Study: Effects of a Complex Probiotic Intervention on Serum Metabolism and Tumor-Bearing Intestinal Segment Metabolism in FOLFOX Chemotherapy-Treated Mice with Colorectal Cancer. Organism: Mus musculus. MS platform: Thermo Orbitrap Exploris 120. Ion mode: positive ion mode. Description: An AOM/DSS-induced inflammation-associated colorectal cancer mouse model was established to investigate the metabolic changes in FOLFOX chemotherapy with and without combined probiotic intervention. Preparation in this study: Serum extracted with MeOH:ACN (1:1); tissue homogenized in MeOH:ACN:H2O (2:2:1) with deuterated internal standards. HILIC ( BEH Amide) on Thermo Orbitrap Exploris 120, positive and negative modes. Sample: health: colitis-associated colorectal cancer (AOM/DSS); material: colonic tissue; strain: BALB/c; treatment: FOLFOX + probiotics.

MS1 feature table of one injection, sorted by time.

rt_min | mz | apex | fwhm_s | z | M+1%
1.00 | 104.992 | 3.2e5 | 17 | - | -
1.00 | 594.412 | 2.7e5 | 11 | - | -
1.00 | 88.050 | 2.3e5 | 13 | - | -
1.00 | 124.024 | 2.1e5 | 18 | - | -
1.01 | 150.112 | 8.8e5 | 5 | - | -
1.01 | 140.002 | 8.8e5 | 20 | - | -
1.01 | 272.160 | 6.2e5 | 9 | - | -
1.01 | 88.076 | 4.1e5 | 21 | - | -
1.01 | 496.420 | 2.4e5 | 68 | - | -
1.01 | 113.046 | 2.2e5 | 18 | - | -
1.02 | 83.060 | 1.9e6 | 8 | - | -
1.02 | 86.060 | 5.0e5 | 27 | - | -
1.02 | 122.081 | 4.1e5 | 20 | - | -
1.02 | 200.996 | 3.3e5 | 24 | - | -
1.02 | 676.453 | 2.0e5 | 9 | - | -
1.03 | 232.129 | 1.3e6 | 4 | - | -
1.03 | 731.609 | 7.0e5 | 14 | 1 | 33
1.03 | 729.593 | 2.8e5 | 9 | - | -
1.03 | 375.129 | 2.6e5 | 7 | - | -
1.03 | 239.102 | 2.5e5 | 5 | - | -
1.04 | 262.139 | 6.9e5 | 5 | - | -
1.04 | 97.076 | 4.4e5 | 32 | - | -
1.04 | 416.300 | 3.8e5 | 17 | - | -
1.04 | 174.066 | 2.1e5 | 23 | - | -
1.04 | 340.107 | 2.0e5 | 20 | - | -
1.05 | 90.067 | 9.2e5 | 5 | - | -
1.05 | 231.058 | 8.2e5 | 23 | - | -
1.05 | 307.074 | 7.0e5 | 6 | - | -
1.05 | 334.274 | 6.0e5 | 15 | 1 | 25
1.05 | 650.439 | 5.8e5 | 9 | 1 | 35
1.05 | 184.064 | 4.1e5 | 5 | - | -
1.05 | 171.055 | 2.6e5 | 28 | - | -
1.05 | 161.071 | 2.5e5 | 19 | - | -
1.05 | 175.050 | 2.4e5 | 20 | - | -
1.05 | 300.253 | 2.4e5 | 10 | - | -
1.05 | 468.405 | 2.1e5 | 11 | - | -
1.05 | 398.290 | 1.9e5 | 11 | - | -
1.07 | 331.205 | 1.4e6 | 6 | 1 | 15
1.07 | 177.066 | 4.4e5 | 23 | - | -
1.07 | 178.097 | 2.2e5 | 21 | - | -
1.07 | 802.558 | 1.9e5 | 19 | - | -
1.07 | 700.570 | 1.9e5 | 18 | - | -
1.08 | 136.062 | 1.9e6 | 5 | 1 | 5
1.08 | 762.480 | 3.5e5 | 16 | 1 | 56
1.08 | 806.511 | 3.3e5 | 25 | 1 | 50
1.09 | 235.107 | 7.2e5 | 6 | - | -
1.09 | 288.289 | 5.8e5 | 10 | 1 | 17
1.09 | 204.097 | 3.5e5 | 3 | - | -
1.09 | 718.021 | 3.4e5 | 8 | - | -
1.09 | 326.214 | 2.6e5 | 10 | - | -
1.09 | 786.481 | 2.1e5 | 19 | 1 | 69
1.10 | 79.230 | 7.9e5 | 3 | - | -
1.10 | 733.996 | 7.5e5 | 10 | - | -
1.10 | 79.008 | 6.7e5 | 3 | - | -
1.10 | 741.098 | 6.5e5 | 7 | - | -
1.10 | 739.101 | 5.4e5 | 7 | - | -
1.10 | 743.095 | 4.9e5 | 9 | - | -
1.10 | 218.081 | 3.9e5 | 6 | - | -
1.10 | 125.071 | 3.7e5 | 31 | - | -
1.10 | 730.002 | 3.2e5 | 7 | - | -
1.10 | 716.024 | 2.8e5 | 8 | - | -
1.10 | 745.092 | 2.7e5 | 8 | - | -
1.11 | 236.112 | 1.2e6 | 6 | 1 | 10
1.11 | 79.452 | 7.7e5 | 3 | - | -
1.12 | 446.053 | 1.3e6 | 6 | 1 | 17
1.12 | 245.076 | 1.0e6 | 5 | 1 | 9
1.12 | 499.057 | 1.0e6 | 6 | - | -
1.12 | 658.066 | 6.7e5 | 7 | - | -
1.12 | 735.992 | 6.6e5 | 9 | - | -
1.12 | 731.999 | 6.5e5 | 7 | - | -
1.12 | 662.060 | 5.7e5 | 5 | - | -
1.12 | 289.041 | 4.3e5 | 6 | - | -
1.12 | 555.055 | 3.8e5 | 5 | - | -
1.12 | 737.990 | 3.4e5 | 9 | - | -
1.12 | 450.047 | 3.1e5 | 7 | - | -
1.12 | 262.103 | 2.7e5 | 5 | - | -
1.12 | 737.104 | 2.7e5 | 9 | - | -
1.12 | 664.057 | 2.7e5 | 8 | - | -
1.12 | 495.063 | 2.5e5 | 7 | - | -
1.12 | 389.056 | 2.2e5 | 7 | - | -
1.12 | 315.106 | 2.1e5 | 5 | - | -
1.12 | 260.053 | 2.0e5 | 10 | - | -
1.13 | 177.043 | 2.6e6 | 8 | - | -
1.13 | 179.040 | 2.5e6 | 9 | - | -
1.13 | 285.047 | 2.3e6 | 6 | - | -
1.13 | 707.075 | 2.2e6 | 7 | 1 | 7
1.13 | 336.053 | 2.0e6 | 9 | - | -
1.13 | 283.050 | 1.4e6 | 6 | - | -
1.13 | 721.055 | 1.3e6 | 7 | - | -
1.13 | 342.044 | 1.3e6 | 7 | - | -
1.13 | 113.034 | 1.2e6 | 5 | - | -
1.13 | 204.086 | 1.2e6 | 7 | - | -
1.13 | 444.056 | 1.1e6 | 7 | 1 | 16
1.13 | 79.230 | 1.0e6 | 4 | - | -
1.13 | 79.008 | 8.6e5 | 4 | - | -
1.13 | 552.059 | 8.2e5 | 7 | - | -
1.13 | 181.037 | 7.9e5 | 8 | - | -
1.13 | 497.059 | 7.9e5 | 6 | - | -
1.13 | 501.054 | 7.1e5 | 6 | - | -
1.13 | 660.063 | 7.0e5 | 6 | - | -
1.13 | 874.072 | 6.9e5 | 5 | 1 | 82
1.13 | 607.060 | 6.1e5 | 5 | 1 | 38
1.13 | 873.074 | 6.0e5 | 6 | - | -
1.13 | 554.056 | 5.9e5 | 5 | - | -
1.13 | 286.103 | 5.8e5 | 5 | - | -
1.13 | 551.061 | 5.5e5 | 5 | - | -
1.13 | 393.050 | 5.5e5 | 7 | - | -
1.13 | 872.076 | 5.4e5 | 9 | - | -
1.13 | 1198.082 | 5.3e5 | 13 | - | -
1.13 | 550.062 | 4.4e5 | 7 | - | -
1.13 | 79.674 | 4.2e5 | 6 | - | -
1.13 | 78.786 | 4.2e5 | 6 | - | -
1.13 | 442.059 | 4.2e5 | 6 | - | -
1.13 | 186.076 | 4.1e5 | 8 | - | -
1.13 | 871.077 | 3.3e5 | 8 | - | -
1.13 | 723.051 | 3.0e5 | 8 | - | -
1.13 | 395.047 | 3.0e5 | 6 | - | -
1.13 | 603.066 | 2.8e5 | 5 | 1 | 56
1.13 | 339.047 | 2.1e5 | 10 | - | -
1.13 | 903.578 | 1.9e5 | 16 | - | -
1.13 | 232.044 | 1.9e5 | 7 | - | -
1.14 | 287.044 | 1.4e6 | 6 | - | -
1.14 | 553.058 | 7.3e5 | 7 | - | -
1.14 | 1192.092 | 7.3e5 | 13 | 1 | 30
1.14 | 391.053 | 6.2e5 | 6 | - | -
1.14 | 605.062 | 5.6e5 | 5 | 1 | 62
1.14 | 222.097 | 5.5e5 | 8 | - | -
1.14 | 656.069 | 3.7e5 | 6 | - | -
1.14 | 154.061 | 3.7e5 | 5 | - | -
1.14 | 720.018 | 3.6e5 | 9 | - | -
1.14 | 90.091 | 3.5e5 | 28 | - | -
1.14 | 344.041 | 3.3e5 | 9 | - | -
1.14 | 503.051 | 3.1e5 | 7 | - | -
1.14 | 244.079 | 2.9e5 | 10 | - | -
1.14 | 556.054 | 2.7e5 | 5 | - | -
1.15 | 1194.089 | 8.9e5 | 15 | 1 | 21
1.15 | 1190.094 | 5.9e5 | 13 | 1 | 20
1.15 | 257.113 | 2.5e5 | 8 | - | -
1.15 | 870.078 | 2.1e5 | 13 | - | -
1.19 | 184.112 | 3.6e5 | 4 | - | -
1.21 | 798.540 | 6.9e5 | 8 | - | -
1.21 | 824.555 | 4.3e5 | 8 | 1 | 49
1.21 | 848.556 | 3.9e5 | 8 | - | -
1.21 | 178.072 | 3.6e5 | 8 | - | -
1.21 | 168.051 | 3.4e5 | 3 | - | -
1.21 | 873.642 | 2.8e5 | 7 | - | -
1.21 | 183.101 | 2.6e5 | 5 | - | -
1.21 | 820.525 | 2.4e5 | 7 | - | -
1.21 | 336.289 | 2.3e5 | 9 | - | -
1.21 | 701.560 | 2.0e5 | 7 | - | -
1.21 | 512.467 | 1.9e5 | 15 | - | -
1.21 | 173.085 | 1.9e5 | 51 | - | -
1.22 | 119.035 | 1.6e6 | 7 | 1 | 7
1.22 | 311.040 | 5.7e5 | 4 | - | -
1.22 | 115.063 | 5.1e5 | 5 | - | -
1.22 | 510.451 | 3.7e5 | 8 | 1 | 52
1.22 | 200.078 | 3.6e5 | 4 | - | -
1.22 | 251.101 | 2.3e5 | 5 | - | -
1.23 | 295.066 | 2.9e6 | 5 | 1 | 9
1.23 | 110.035 | 3.8e5 | 9 | - | -
1.23 | 819.072 | 3.2e5 | 13 | - | -
1.23 | 227.125 | 2.4e5 | 5 | - | -
1.24 | 210.134 | 6.6e5 | 8 | - | -
1.24 | 154.073 | 4.1e5 | 7 | - | -
1.25 | 404.142 | 2.5e6 | 5 | 1 | 18
1.26 | 137.026 | 6.4e5 | 3 | - | -
1.26 | 248.124 | 5.8e5 | 4 | - | -
1.26 | 1188.096 | 2.7e5 | 13 | - | -
1.26 | 160.061 | 2.4e5 | 7 | - | -
1.26 | 466.389 | 1.9e5 | 17 | - | -
1.26 | 157.076 | 1.9e5 | 7 | - | -
1.30 | 394.147 | 2.2e5 | 4 | - | -
1.31 | 137.089 | 3.1e5 | 6 | - | -
1.33 | 180.032 | 9.8e5 | 3 | - | -
1.34 | 739.101 | 4.2e5 | 3 | - | -
1.34 | 743.094 | 4.0e5 | 3 | - | -
1.34 | 718.021 | 2.4e5 | 3 | - | -
1.34 | 720.018 | 2.4e5 | 2 | - | -
1.35 | 331.205 | 2.2e6 | 3 | 1 | 13
1.35 | 258.108 | 6.9e5 | 8 | - | -
1.35 | 156.984 | 2.6e5 | 15 | - | -
1.36 | 482.421 | 1.7e6 | 6 | 1 | 35
1.36 | 279.170 | 1.4e6 | 4 | 1 | 20
1.36 | 139.050 | 1.2e6 | 5 | - | -
1.36 | 504.404 | 6.2e5 | 6 | 1 | 36
1.36 | 302.088 | 5.8e5 | 21 | - | -
1.36 | 508.435 | 2.8e5 | 16 | - | -
1.36 | 218.113 | 2.8e5 | 7 | - | -
1.36 | 297.126 | 2.2e5 | 7 | - | -
1.36 | 923.659 | 1.9e5 | 5 | - | -
1.36 | 241.129 | 1.9e5 | 5 | - | -
1.37 | 484.436 | 3.7e5 | 6 | - | -
1.37 | 873.642 | 3.2e5 | 5 | - | -
1.37 | 847.627 | 2.7e5 | 5 | - | -
1.37 | 318.300 | 2.7e5 | 19 | - | -
1.37 | 121.039 | 2.2e5 | 3 | - | -
1.37 | 502.389 | 2.2e5 | 7 | - | -
1.38 | 480.404 | 1.8e6 | 8 | 1 | 30
1.38 | 652.337 | 8.9e5 | 4 | 1 | 30
1.38 | 480.277 | 8.9e5 | 4 | 1 | 23
